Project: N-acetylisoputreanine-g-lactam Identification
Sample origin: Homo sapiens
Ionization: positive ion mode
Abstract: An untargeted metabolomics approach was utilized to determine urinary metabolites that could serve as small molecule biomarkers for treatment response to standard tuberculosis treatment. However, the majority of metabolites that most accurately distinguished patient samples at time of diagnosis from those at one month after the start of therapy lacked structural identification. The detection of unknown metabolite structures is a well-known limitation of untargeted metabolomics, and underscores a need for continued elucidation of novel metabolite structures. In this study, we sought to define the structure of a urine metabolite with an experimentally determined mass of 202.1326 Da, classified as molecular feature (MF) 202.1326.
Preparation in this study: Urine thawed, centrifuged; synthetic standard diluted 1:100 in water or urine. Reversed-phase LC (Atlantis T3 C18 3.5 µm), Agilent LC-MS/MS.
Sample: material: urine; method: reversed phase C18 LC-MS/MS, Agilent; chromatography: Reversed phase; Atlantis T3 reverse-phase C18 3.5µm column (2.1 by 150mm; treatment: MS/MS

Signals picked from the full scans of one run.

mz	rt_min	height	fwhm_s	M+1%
298.164	18.11	2.0e6	9	18
154.062	18.17	3.2e5	9	8
286.108	18.17	3.1e5	9	12
137.047	18.17	8.9e4	11	-
296.153	18.20	2.5e5	9	16
220.122	18.24	5.4e5	9	11
248.099	18.27	3.2e5	9	12
152.073	18.33	6.8e5	11	10
304.180	18.33	2.5e5	11	16
182.083	18.39	1.7e5	11	-
375.145	18.39	7.9e4	11	22
244.158	18.52	4.3e5	9	14
232.031	18.55	3.4e5	21	9
249.057	18.55	1.2e5	21	11
292.065	18.55	7.8e4	23	14
246.174	18.65	3.7e5	9	-
304.179	18.65	1.3e5	9	16
196.064	18.68	1.3e6	11	10
121.031	18.68	8.1e5	11	8
261.220	18.68	7.8e4	11	16
185.132	18.74	4.1e6	11	11
126.093	18.74	3.4e5	11	8
143.119	18.74	9.1e4	11	-
237.126	18.84	1.6e5	9	13
255.137	18.84	1.3e5	9	14
312.135	18.87	1.4e6	11	15
180.090	18.87	4.6e5	9	-
305.091	18.90	1.0e5	13	12
266.082	18.96	7.4e5	10	13
246.174	19.03	1.1e6	15	14
253.122	19.07	8.2e4	9	15
281.117	19.14	9.4e4	9	17
341.192	19.15	7.4e5	11	24
160.099	19.23	9.5e4	9	-
279.159	19.23	8.3e4	7	15
316.180	19.28	1.6e5	10	17
205.101	19.31	2.5e6	10	13
188.074	19.31	1.3e6	9	13
409.192	19.31	1.1e5	8	26
158.083	19.37	2.5e5	10	-
83.050	19.37	1.1e5	10	7
114.089	19.38	1.4e5	11	-
312.177	19.42	1.0e5	9	19
307.156	19.45	1.7e5	9	16
196.064	19.46	7.2e5	9	11
121.030	19.46	2.0e5	9	8
121.073	19.46	8.3e4	165	-
160.601	19.55	1.8e5	19	21
320.193	19.57	8.5e4	20	21
115.077	19.61	2.9e5	9	8
195.068	19.61	1.4e5	9	-
298.163	19.62	2.4e5	8	17
304.155	19.70	1.4e5	19	15
147.067	19.70	1.4e5	10	7
129.056	19.71	2.0e5	12	8
229.122	19.73	1.9e5	8	12
360.206	19.73	7.7e4	8	-
227.178	19.79	1.3e5	27	15
247.144	19.88	6.0e5	9	14
298.102	19.90	9.8e4	9	16
384.122	19.95	6.2e5	9	17
160.099	20.03	1.5e5	9	-
316.180	20.08	2.6e5	10	17
266.143	20.10	3.5e5	9	16
326.094	20.14	3.7e5	9	16
150.057	20.14	3.3e5	9	10
132.046	20.14	1.4e5	9	12
343.119	20.14	9.6e4	9	-
330.087	20.18	1.1e5	9	-
255.137	20.20	8.9e4	8	15
875.376	20.24	2.0e5	9	37
127.040	20.27	2.7e5	11	7
261.148	20.29	3.9e5	10	13
160.098	20.31	1.6e5	10	10
357.176	20.31	1.3e5	8	22
487.214	20.32	7.6e4	9	27
291.151	20.33	2.2e6	9	18
181.064	20.33	8.1e5	10	10
159.067	20.38	1.5e5	9	-
141.056	20.38	1.3e5	10	-
300.185	20.39	9.7e4	9	18
197.070	20.41	1.8e5	8	12
181.072	20.45	4.8e5	6	11
165.057	20.45	2.0e5	9	11
123.046	20.45	1.5e5	9	-
256.194	20.48	1.1e5	13	17
129.056	20.53	1.3e5	9	10
189.079	20.54	4.2e5	9	-
206.105	20.54	2.0e5	9	10
171.068	20.57	1.3e5	9	9
376.131	20.57	8.4e4	9	20
321.172	20.65	1.5e5	16	18
281.117	20.68	2.1e5	9	15
241.194	20.69	1.1e5	9	16
360.206	20.83	8.1e4	11	22
192.108	20.84	3.3e5	9	11
175.082	20.84	2.1e5	9	10
261.148	20.94	1.8e5	10	-
318.197	21.00	1.3e6	9	17
160.113	21.05	8.9e4	10	14
